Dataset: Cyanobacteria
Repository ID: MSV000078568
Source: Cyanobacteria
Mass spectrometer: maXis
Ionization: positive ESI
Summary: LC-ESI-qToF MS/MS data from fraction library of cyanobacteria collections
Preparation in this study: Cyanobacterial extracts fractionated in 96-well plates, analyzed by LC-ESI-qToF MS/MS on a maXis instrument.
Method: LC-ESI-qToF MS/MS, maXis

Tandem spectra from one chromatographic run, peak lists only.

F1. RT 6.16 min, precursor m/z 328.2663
TOP [over 60%]: 131.049 145.052 164.076 182.076 183.076 205.084 211.095 233.063 251.080 265.086 266.901 268.076. HIGH [25 to 60%]: 107.046 163.032 237.093 279.148 285.279 326.663.

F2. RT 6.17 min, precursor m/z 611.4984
TOP [over 60%]: 220.142 307.185 331.225 335.121 352.713 451.698 511.794 567.311 608.390. HIGH [25 to 60%]: 171.007 196.929 211.124 288.917 313.280 335.265 396.347 568.318 593.197.

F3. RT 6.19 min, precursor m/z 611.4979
TOP [over 60%]: 335.124 567.313 568.343 608.386. HIGH [25 to 60%]: 171.066 233.070 279.238 292.119 301.139 306.680 328.183 365.082 413.339 429.367 507.294 533.710 591.347 595.370.

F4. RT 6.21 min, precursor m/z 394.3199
TOP [over 60%]: 85.047 135.080 145.050 149.019 271.121 282.055 295.175 315.093 315.157 348.901 357.029 361.316 368.719 370.682 372.212 377.227 391.317 392.321.

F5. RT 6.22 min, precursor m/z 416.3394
TOP [over 60%]: 111.080 121.064 201.165 207.076 238.942 245.140 267.028 272.144 272.841 285.121 295.178 299.147 303.108 345.712 348.169 385.696 395.742 413.263.

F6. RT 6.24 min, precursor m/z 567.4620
TOP [over 60%]: 121.104 547.214 550.222 551.218 565.246 565.333. HIGH [25 to 60%]: 147.075 223.167 257.164 306.676 314.272 326.290 332.110 359.220 368.005 465.231 465.261 521.220.

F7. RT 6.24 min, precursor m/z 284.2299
TOP [over 60%]: 97.990 161.074 162.994 163.070 174.039 181.052 202.064 207.059 210.099 211.142 233.065 234.076 245.124 254.113 260.146 275.150 277.092 282.262.

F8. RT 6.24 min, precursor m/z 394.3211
TOP [over 60%]: 121.062 146.063 155.075 165.089 177.108 254.147 270.221 270.813 271.124 284.138 318.231 319.226 361.105 372.218 374.346 383.733 388.252 391.222.

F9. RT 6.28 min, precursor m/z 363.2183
TOP [over 60%]: 291.114. HIGH [25 to 60%]: 119.085 187.144 208.070 292.115 293.108 325.079 327.076 363.217. MID [5 to 25%]: 97.097 127.032 210.073 231.076 232.071 267.096 280.130 361.199 361.691.

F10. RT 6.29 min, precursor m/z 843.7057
TOP [over 60%]: 156.092 234.228 287.924 309.131 340.246 385.231 386.130 387.284 530.002 618.321 648.047 662.381 675.309 712.263 758.236 771.508 825.582 840.563.

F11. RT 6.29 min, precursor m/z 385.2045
TOP [over 60%]: 158.029 313.094. HIGH [25 to 60%]: 114.849 159.000 183.092 228.956 230.048 240.152 263.114 289.168 314.101 315.088 329.099 361.191 378.201 383.339. MID [5 to 25%]: 121.061 132.983.

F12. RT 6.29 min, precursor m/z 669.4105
TOP [over 60%]: 667.241. HIGH [25 to 60%]: 553.239 567.222 580.229 581.230 582.242 666.227. MID [5 to 25%]: 533.220 535.250 539.227 550.215 551.226 552.234 554.244 565.214 566.203 568.224 583.247.

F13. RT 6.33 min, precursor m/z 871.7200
TOP [over 60%]: 385.111 534.303 545.311 679.436 868.596 869.601. HIGH [25 to 60%]: 161.097 403.234 413.254 421.245 460.226 499.346 500.027 532.014 574.306 576.302 827.521 869.878.

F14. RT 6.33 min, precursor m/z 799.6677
TOP [over 60%]: 727.450 728.465. HIGH [25 to 60%]: 207.064 208.067 261.145 304.120 305.207 308.075 313.093 341.201 523.097 588.461 625.999 695.621 713.214 729.460 749.439 795.505.

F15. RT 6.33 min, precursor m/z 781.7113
TOP [over 60%]: 141.089 215.139 234.194 253.202 267.746 275.196 285.165 315.128 382.229 385.114 436.854 486.881 513.191 584.576 664.769 706.433 734.942 780.162.

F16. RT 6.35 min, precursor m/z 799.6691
TOP [over 60%]: 363.125 421.151 727.453 727.548 766.360 797.517. HIGH [25 to 60%]: 140.992 177.113 263.159 266.166 295.184 404.250 579.382 656.998 658.937 699.052 796.525 798.009.

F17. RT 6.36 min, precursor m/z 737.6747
TOP [over 60%]: 202.120 230.053 263.843 322.147 327.159 336.931 363.135 405.254 453.819 480.417 556.351 571.781 655.361 694.865 720.405 734.289 734.343 736.072.

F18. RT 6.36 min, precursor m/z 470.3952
TOP [over 60%]: 107.946 114.054 149.094 167.089 174.070 228.814 244.171 336.194 346.914 355.822 373.240 385.175 399.208 467.277 467.782 468.302 468.725 468.801.

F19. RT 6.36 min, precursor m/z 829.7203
TOP [over 60%]: 101.005 183.181 264.885 288.917 330.248 387.107 459.282 552.686 588.229 639.086 757.462 758.465 766.399 787.459 825.544 826.473 827.520 829.721.

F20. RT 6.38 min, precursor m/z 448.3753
TOP [over 60%]: 109.104 212.082 227.110 255.236 259.107 303.089 306.184 402.171 403.170 427.229 427.726 445.761 446.342. HIGH [25 to 60%]: 125.106 385.116 396.941 404.930 444.741.

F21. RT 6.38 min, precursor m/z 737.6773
TOP [over 60%]: 158.967 212.093 221.961 304.984 313.096 339.200 358.993 366.276 371.163 385.120 396.077 425.322 461.177 517.753 591.258 653.391 718.169 735.390.

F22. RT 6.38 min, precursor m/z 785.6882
TOP [over 60%]: 782.529. HIGH [25 to 60%]: 153.120 161.142 226.948 233.068 257.188 354.269 385.179 385.339 390.151 462.285 509.428 583.647 626.252 713.286 767.434 781.484 783.463.

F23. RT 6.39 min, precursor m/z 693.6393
TOP [over 60%]: 133.983 217.084 305.067 321.094 346.099 390.178 419.172 484.284 498.288 528.769 566.161 620.211 651.094 655.356 670.805 680.530 691.227 691.464.

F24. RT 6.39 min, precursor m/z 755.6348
TOP [over 60%]: 397.103 585.225 683.427 684.440 752.513 753.487. HIGH [25 to 60%]: 105.068 133.084 145.100 193.126 372.168 534.095 639.357 653.045 715.489 739.685 747.668 753.403.

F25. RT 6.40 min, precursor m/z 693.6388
TOP [over 60%]: 221.943 233.014 277.219 337.085 360.658 382.275 483.037 519.689 523.738 537.115 549.365 550.084 609.003 632.933 657.370 659.443 691.266 693.634.

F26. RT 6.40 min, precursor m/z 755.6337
TOP [over 60%]: 168.951 205.198 265.005 267.092 279.111 354.191 364.207 403.242 483.589 496.247 683.439 684.434 695.437 698.878 707.437 727.403 739.789 752.536.

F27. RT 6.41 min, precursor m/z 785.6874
TOP [over 60%]: 226.948 304.109 327.026 327.120 367.095 387.287 494.321 526.301 705.253 781.544 782.533. HIGH [25 to 60%]: 111.941 378.174 387.134 388.181 423.207 510.179 746.380.

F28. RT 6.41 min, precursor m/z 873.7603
TOP [over 60%]: 871.511. MID [5 to 25%]: 220.008 226.958 267.092 267.131 284.100 308.221 314.108 383.178 455.206 475.184 572.157 635.815 655.453 722.731 751.526 833.352 871.433.

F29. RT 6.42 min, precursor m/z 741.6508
TOP [over 60%]: 642.390 737.496 738.498 739.518. HIGH [25 to 60%]: 191.083 233.075 243.127 297.078 329.243 375.265 385.111 403.146 419.168 445.275 565.134 672.110 737.539 739.457.

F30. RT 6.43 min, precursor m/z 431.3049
TOP [over 60%]: 205.121. HIGH [25 to 60%]: 206.128 397.233. MID [5 to 25%]: 144.054 226.948 263.759 282.981 356.254 361.190 364.857 382.229 386.188 392.135 395.337 410.770 429.239 429.280 429.318.

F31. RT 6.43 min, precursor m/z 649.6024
TOP [over 60%]: 345.165. HIGH [25 to 60%]: 190.089 208.030 251.047 288.136 288.920 327.131 364.318 365.321 385.178 431.373 486.187 531.349 544.228 583.148 619.364 647.277 647.459.

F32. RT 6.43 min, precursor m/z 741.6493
TOP [over 60%]: 155.065 243.941 345.169 419.194 519.358 563.173 589.639 628.196 737.647 739.307 739.497. HIGH [25 to 60%]: 139.068 150.031 205.030 365.256 403.126 612.234 737.516.

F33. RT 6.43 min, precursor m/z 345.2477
TOP [over 60%]: 131.038 136.122 155.003 225.123 343.129. HIGH [25 to 60%]: 127.021 139.078 182.987 235.136 290.984 312.702 325.987 326.264 343.326.

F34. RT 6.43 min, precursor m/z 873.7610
TOP [over 60%]: 871.519. MID [5 to 25%]: 135.114 166.123 201.055 226.953 290.183 363.930 453.120 462.859 498.320 507.315 514.133 515.185 533.383 597.284 654.170 766.543 870.253.

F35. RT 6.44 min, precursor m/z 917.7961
TOP [over 60%]: 202.151 216.924 313.090 369.896 375.246 415.133 501.340 599.206 631.112 639.187 645.860 653.260 740.542 767.706 789.969 811.876 848.071 865.768.

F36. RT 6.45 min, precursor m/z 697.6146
TOP [over 60%]: 694.480. HIGH [25 to 60%]: 73.029 96.014 140.079 155.069 287.144 288.927 313.281 336.143 345.165 375.247 377.280 424.898 430.923 438.211 510.048 598.437 695.434.

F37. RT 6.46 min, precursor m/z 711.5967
TOP [over 60%]: 279.041 300.925 430.154 467.330 510.866 515.202 564.122 591.215 626.212 639.327 640.405 692.820 708.482. HIGH [25 to 60%]: 299.081 363.152 371.163 581.285 639.261.

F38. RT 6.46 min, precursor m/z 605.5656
TOP [over 60%]: 158.962 183.165 194.931 244.087 254.185 277.223 281.063 299.184 323.119 381.297 431.265 498.710 527.443 537.240 563.139 602.538 603.430. HIGH [25 to 60%]: 254.947.

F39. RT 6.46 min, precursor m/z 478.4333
TOP [over 60%]: 415.178 438.198 475.809 476.298. HIGH [25 to 60%]: 139.113 203.018 211.032 220.026 222.943 263.129 307.083 325.082 341.226 383.061 388.706 434.260 444.314 456.205.

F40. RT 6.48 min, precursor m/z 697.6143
TOP [over 60%]: 226.959 694.483. HIGH [25 to 60%]: 140.956 172.043 341.230 346.165 356.223 375.288 392.663 435.220 461.101 486.204 512.032 657.620 658.437 664.301 693.297 693.463.

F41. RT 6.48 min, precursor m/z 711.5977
TOP [over 60%]: 97.066 190.085 243.947 257.101 371.161 511.325 565.224 620.994 623.318 656.370. HIGH [25 to 60%]: 222.067 309.858 379.142 470.441 574.816 608.482 641.255 656.416.

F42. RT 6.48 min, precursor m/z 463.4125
TOP [over 60%]: 177.113 306.679 349.141 415.197 426.260 426.780 433.189 460.772. HIGH [25 to 60%]: 211.060 262.968 337.154 344.284 361.240 375.234 416.890 435.943 443.401 461.780.

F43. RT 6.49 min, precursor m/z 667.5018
TOP [over 60%]: 345.166. HIGH [25 to 60%]: 346.170. MID [5 to 25%]: 228.071 247.040 320.093 345.289 350.151 403.897 553.336 563.197 567.222 578.221 580.249 582.249 613.332 623.274 665.297 665.460.

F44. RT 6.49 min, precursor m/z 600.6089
TOP [over 60%]: 597.385. HIGH [25 to 60%]: 598.396. MID [5 to 25%]: 191.091 206.817 243.121 244.952 261.129 277.178 313.787 331.210 343.133 347.159 357.708 422.242 447.254 496.402 542.178 596.382.

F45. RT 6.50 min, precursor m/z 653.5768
TOP [over 60%]: 650.458. HIGH [25 to 60%]: 366.882 543.717 577.275 611.349 651.418 651.454. MID [5 to 25%]: 174.033 233.073 240.111 277.113 307.924 372.168 385.106 387.181 492.724 522.977 576.912.

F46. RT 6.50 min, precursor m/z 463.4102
TOP [over 60%]: 144.999 223.091 288.038 288.135 314.280 337.161 341.318 347.169 356.065 376.897 385.171 389.145 426.764 427.261 427.764 431.856 443.387 461.322.

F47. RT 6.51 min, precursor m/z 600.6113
TOP [over 60%]: 597.384. HIGH [25 to 60%]: 598.388. MID [5 to 25%]: 67.011 129.052 156.069 203.114 240.241 301.158 331.217 349.171 374.837 409.065 513.108 579.323 582.479 583.436 585.504 596.380.

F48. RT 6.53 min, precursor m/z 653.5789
TOP [over 60%]: 301.339 554.306 650.454 651.427. HIGH [25 to 60%]: 185.035 259.087 287.154 288.152 329.033 345.162 391.165 417.198 433.176 480.966 568.986 626.077 642.097 650.830.

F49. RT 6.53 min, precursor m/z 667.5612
TOP [over 60%]: 221.122 345.164 553.241 664.465 665.228 665.429. HIGH [25 to 60%]: 182.995 199.084 278.290 349.729 430.277 453.102 471.175 554.259 565.234 568.260 582.246 625.268.

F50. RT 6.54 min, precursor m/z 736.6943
TOP [over 60%]: 133.089 158.962 160.140 305.247 329.127 333.038 408.268 470.363 496.189 508.319 583.133 645.743 665.353 733.356 734.378. HIGH [25 to 60%]: 240.130 255.064 630.367.

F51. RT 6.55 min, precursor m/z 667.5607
TOP [over 60%]: 107.060 215.173 246.109 317.102 323.058 327.224 345.165 413.289 432.762 490.209 554.251 583.243 601.824 602.810 630.446 645.039 664.441 665.217.

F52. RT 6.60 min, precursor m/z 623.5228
TOP [over 60%]: 169.040 195.000 219.176 279.896 288.926 297.184 301.131 312.153 314.866 323.236 339.284 352.888 416.853 469.349 589.323 589.362 593.810 621.447.

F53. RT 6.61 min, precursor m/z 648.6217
TOP [over 60%]: 287.231 631.440. HIGH [25 to 60%]: 127.038 140.074 193.123 209.225 227.062 249.055 288.924 309.196 345.172 388.670 391.204 423.673 446.841 491.267 521.790 645.448.

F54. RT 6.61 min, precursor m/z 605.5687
TOP [over 60%]: 109.029 111.046 156.072 169.088 177.114 183.113 243.118 249.190 263.226 271.162 273.143 275.079 349.282 354.235 411.313 523.387 530.320 563.072.

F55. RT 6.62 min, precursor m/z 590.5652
TOP [over 60%]: 573.395 587.416. HIGH [25 to 60%]: 177.108 252.986 255.150 262.132 272.173 305.247 521.162 588.331 588.417. MID [5 to 25%]: 121.063 133.091 170.096 209.119 436.354 447.254 556.584.

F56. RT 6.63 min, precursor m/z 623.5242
TOP [over 60%]: 135.086 184.073 185.076 197.073 238.077 257.086 260.919 262.045 311.197 345.165 358.027 438.972 469.116 485.905 500.150 558.322 564.286 589.386.

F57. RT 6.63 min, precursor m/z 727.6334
TOP [over 60%]: 725.458. HIGH [25 to 60%]: 386.184. MID [5 to 25%]: 158.961 300.272 301.021 314.282 315.198 364.020 385.209 392.883 430.908 443.193 452.843 503.332 645.099 649.352 655.176 671.427.

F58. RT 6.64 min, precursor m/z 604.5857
TOP [over 60%]: 587.416 588.420. HIGH [25 to 60%]: 124.006 224.124 295.861 361.129 367.152 373.197 447.262 540.954 597.272 602.361. MID [5 to 25%]: 216.091 257.133 260.081 542.292 602.404 602.722.

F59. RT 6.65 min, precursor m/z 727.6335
TOP [over 60%]: 725.462. HIGH [25 to 60%]: 226.948 311.257 313.272 385.178 538.093 542.283 633.106 646.090 673.564 724.495. MID [5 to 25%]: 178.115 187.057 377.268 503.386 625.922 673.786 675.414.

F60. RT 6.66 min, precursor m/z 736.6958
TOP [over 60%]: 226.950 428.866 525.104 717.490. HIGH [25 to 60%]: 133.086 175.092 200.107 293.214 296.179 302.140 326.903 345.159 388.285 393.356 398.877 515.902 719.491 733.455.

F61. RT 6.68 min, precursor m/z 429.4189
TOP [over 60%]: 226.948 426.758 427.252. HIGH [25 to 60%]: 109.104 143.074 156.077 156.139 158.962 159.110 233.111 294.944 303.238 309.288 335.111 351.129 365.157 412.032 426.251.

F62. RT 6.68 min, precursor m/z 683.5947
TOP [over 60%]: 193.049 215.086 226.945 261.135 288.916 341.211 366.261 405.254 451.324 525.515 534.080 534.214 558.285 598.159 633.783 681.354 682.073. HIGH [25 to 60%]: 394.158.

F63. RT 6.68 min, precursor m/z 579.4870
TOP [over 60%]: 76.012 210.251 212.134 228.098 242.104 336.091 371.232 386.218 404.253 464.311 467.218 477.150 480.268 481.250 499.265 531.816 537.461 577.373.

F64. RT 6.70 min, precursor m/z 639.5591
TOP [over 60%]: 147.077 172.051 259.104 284.187 349.227 355.052 360.212 371.159 384.277 420.914 439.165 526.755 591.902 636.487 636.740 637.224 637.406 637.577.

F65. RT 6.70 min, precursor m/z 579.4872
TOP [over 60%]: 142.022 144.064 257.096 293.034 311.247 365.926 385.170 521.791 533.327 540.187 560.333 576.422 577.859. HIGH [25 to 60%]: 158.959 202.077 235.136 367.309 555.351.

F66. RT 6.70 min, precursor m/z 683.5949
TOP [over 60%]: 231.116 252.092 331.232 341.222 366.315 401.342 418.879 427.220 457.254 464.264 535.222 552.167 576.784 604.787 612.489 621.456 632.998 681.395.

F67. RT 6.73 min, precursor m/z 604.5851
TOP [over 60%]: 155.067 167.105 235.166 243.109 261.220 301.284 332.234 334.234 348.889 462.897 470.929 509.307 519.276 522.819 567.213 574.373 587.431 602.836.

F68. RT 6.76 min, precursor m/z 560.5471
TOP [over 60%]: 543.387. HIGH [25 to 60%]: 149.094 156.070 163.111 403.232 519.485 554.766. MID [5 to 25%]: 133.096 147.080 187.145 227.135 270.093 288.916 303.151 327.135 336.928 345.190 558.343.

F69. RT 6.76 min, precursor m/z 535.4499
TOP [over 60%]: 160.133 169.045 207.053 213.092 258.291 262.922 339.758 364.854 398.896 407.948 419.169 460.410 481.181 498.307 499.307 528.289 531.445 533.360.

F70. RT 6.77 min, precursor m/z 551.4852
TOP [over 60%]: 215.087 374.180 533.062 549.336. HIGH [25 to 60%]: 135.054 139.075 158.088 217.105 218.080 240.118 287.143 331.178 373.733 490.749 495.189 514.337 519.826 527.480.

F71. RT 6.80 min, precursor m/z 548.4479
TOP [over 60%]: 308.144. HIGH [25 to 60%]: 194.078 324.151 334.209 344.218 458.291 459.291 476.290 476.330 529.365 530.299. MID [5 to 25%]: 164.037 345.221 362.224 391.343 404.910 458.366 465.242.

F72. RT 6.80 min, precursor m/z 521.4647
TOP [over 60%]: 508.330. HIGH [25 to 60%]: 178.126 220.951 226.197 251.107 312.119 325.032 389.134 413.982 457.212 474.213 518.373. MID [5 to 25%]: 141.009 161.137 177.060 195.145 370.968 480.234.

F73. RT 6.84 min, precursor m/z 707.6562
TOP [over 60%]: 498.280. HIGH [25 to 60%]: 193.121 264.998 270.989 315.283 360.132 377.276 384.206 385.257 430.187 442.135 500.160 505.376 532.647 594.723 664.194 695.935 702.481.

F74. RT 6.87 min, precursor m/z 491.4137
TOP [over 60%]: 288.921. HIGH [25 to 60%]: 150.129 188.910 231.098 280.149 292.207 299.205 313.170 357.107 401.211 404.154 408.325 427.291 443.178 454.238 466.269 468.312 489.332.
